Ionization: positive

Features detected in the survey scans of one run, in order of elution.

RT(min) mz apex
5.68 111.025 4.7e1
5.68 100.515 1.2e1
5.69 622.128 3.5e1
5.70 307.087 1.8e1
5.71 537.212 2.6e1
5.71 145.051 1.2e1
5.72 633.016 2.6e1
5.72 130.011 1.6e1
5.72 431.177 1.4e1
5.72 674.031 6.1e1
5.72 331.066 3.8e1
5.72 635.026 1.6e1
5.72 489.190 1.3e1
5.75 141.961 3.7e1
5.75 461.177 1.9e1
5.76 169.980 1.7e1
5.77 143.040 1.2e1
5.78 158.003 3.2e1
5.78 110.021 1.6e1
5.78 207.060 1.6e1
5.78 928.354 1.3e1
5.81 1057.928 1.4e1
5.82 169.978 1.7e1
5.82 130.014 1.4e1
5.85 141.965 3.5e1
5.85 1054.048 2.3e1
5.85 1480.207 1.6e1
5.87 937.184 1.6e1
5.89 829.064 3.8e1
5.89 472.245 3.6e1
5.89 121.035 3.1e1
5.89 807.159 2.9e1
5.90 233.985 2.4e1
5.90 278.974 1.6e1
5.93 115.970 1.5e1
5.94 111.988 2.0e1
5.94 451.113 1.3e1
5.95 158.002 3.2e1
5.97 484.237 2.6e1
5.97 159.964 1.4e1
